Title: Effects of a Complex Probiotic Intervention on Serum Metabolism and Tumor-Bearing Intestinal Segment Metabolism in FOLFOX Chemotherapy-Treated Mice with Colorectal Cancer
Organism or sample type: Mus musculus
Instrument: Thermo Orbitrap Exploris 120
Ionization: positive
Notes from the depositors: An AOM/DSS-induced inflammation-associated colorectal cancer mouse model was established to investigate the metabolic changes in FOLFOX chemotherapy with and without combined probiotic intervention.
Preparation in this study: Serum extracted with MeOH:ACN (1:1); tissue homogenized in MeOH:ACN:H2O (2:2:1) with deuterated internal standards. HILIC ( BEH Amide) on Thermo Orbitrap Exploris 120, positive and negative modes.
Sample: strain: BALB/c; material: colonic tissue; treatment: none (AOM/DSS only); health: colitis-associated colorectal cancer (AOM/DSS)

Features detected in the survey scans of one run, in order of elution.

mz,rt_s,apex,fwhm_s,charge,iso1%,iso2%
293.078,158,2.6e5,7,-,-,-
245.180,158,2.5e5,5,-,-,-
184.060,158,1.5e5,4,-,-,-
205.044,158,1.3e6,4,-,-,-
394.114,158,9.4e5,3,-,-,-
221.018,158,9.3e5,3,-,-,-
243.183,158,7.2e5,5,-,-,-
397.271,158,4.4e5,7,-,-,-
689.305,158,2.6e5,3,-,-,-
162.076,158,2.5e5,3,-,-,-
378.137,158,2.3e5,3,-,-,-
252.048,158,2.0e5,7,-,-,-
236.074,159,7.0e5,6,-,-,-
665.306,159,6.2e5,2,-,-,-
277.101,159,2.3e5,7,-,-,-
166.036,159,2.2e5,3,-,-,-
496.420,159,1.9e5,19,-,-,-
307.122,159,1.9e5,5,-,-,-
225.029,159,1.7e5,18,-,-,-
148.114,160,1.1e6,14,-,-,-
223.084,160,7.8e5,7,1,15,-
147.117,160,3.1e5,13,-,-,-
178.086,160,1.7e5,3,-,-,-
334.053,160,1.6e5,8,-,-,-
328.152,160,1.6e6,3,1,16,-
294.145,160,4.5e5,3,-,-,-
104.120,160,2.9e5,6,-,-,-
237.090,160,2.6e5,4,-,-,-
329.128,160,1.8e5,3,-,-,-
318.077,160,1.5e5,7,-,-,-
260.197,161,1.5e6,4,1,11,-
179.005,161,9.5e5,3,-,-,-
83.060,161,6.2e5,3,-,-,-
144.032,161,2.6e5,16,-,-,-
158.067,161,2.5e5,5,-,-,-
345.213,161,1.6e5,3,-,-,-
247.111,162,1.3e6,4,1,17,-
182.075,162,4.2e5,7,-,-,-
506.278,162,2.6e5,3,-,-,-
399.272,162,2.1e5,6,-,-,-
97.991,162,1.7e5,14,-,-,-
239.103,162,7.0e5,3,-,-,-
168.025,162,6.4e5,16,-,-,-
279.134,162,2.4e5,5,-,-,-
133.032,163,2.4e6,5,1,5,4
230.139,163,9.9e5,3,-,-,-
199.101,163,5.2e5,5,-,-,-
248.026,163,4.7e5,3,-,-,-
176.139,163,4.7e5,7,-,-,-
321.079,163,4.3e5,3,-,-,-
343.061,163,3.8e5,2,-,-,-
307.044,163,3.4e5,8,-,-,-
141.005,163,3.1e5,15,-,-,-
1089.174,163,2.8e5,3,-,-,-
359.037,163,2.6e5,3,-,-,-
270.059,163,2.6e5,4,-,-,-
103.123,163,2.2e5,4,-,-,-
307.062,163,2.2e5,7,-,-,-
197.992,163,2.0e5,7,-,-,-
76.076,163,2.0e5,5,-,-,-
240.120,164,2.8e6,3,-,-,-
159.065,164,1.7e6,3,-,-,-
232.049,164,1.5e6,4,1,23,20
85.030,164,1.1e6,3,-,-,-
254.031,164,1.0e6,4,1,18,20
85.028,164,9.8e5,3,-,-,-
300.129,164,4.9e5,3,-,-,-
316.106,164,4.1e5,2,-,-,-
206.078,164,4.1e5,9,-,-,-
194.022,164,3.9e5,3,-,-,-
337.056,164,3.6e5,3,-,-,-
181.047,164,3.6e5,3,-,-,-
229.032,164,3.5e5,3,-,-,-
257.005,164,3.3e5,4,-,-,-
321.238,164,3.1e5,3,-,-,-
288.203,164,3.1e5,5,-,-,-
286.107,164,3.0e5,3,-,-,-
345.250,164,2.8e5,4,-,-,-
235.023,164,2.6e5,3,-,-,-
268.126,164,2.5e5,3,-,-,-
352.009,164,2.4e5,3,-,-,-
281.030,164,2.4e5,10,-,-,-
314.009,164,2.3e5,3,-,-,-
330.202,164,2.3e5,9,-,-,-
139.988,164,2.3e5,9,-,-,-
336.034,164,2.2e5,3,-,-,-
225.072,164,2.2e5,6,-,-,-
182.066,164,2.1e5,8,-,-,-
172.108,164,1.9e5,5,-,-,-
241.050,164,1.7e5,6,-,-,-
100.112,164,1.7e5,3,-,-,-
185.059,164,1.6e5,3,-,-,-
412.071,164,1.6e5,3,-,-,-
151.058,164,1.5e5,4,-,-,-
285.982,164,1.5e5,3,-,-,-
138.055,164,2.7e6,5,1,6,-
142.035,164,2.1e6,11,1,3,-
166.051,164,1.6e6,10,1,12,12
158.012,164,1.5e6,10,-,-,-
120.102,164,6.4e5,3,-,-,-
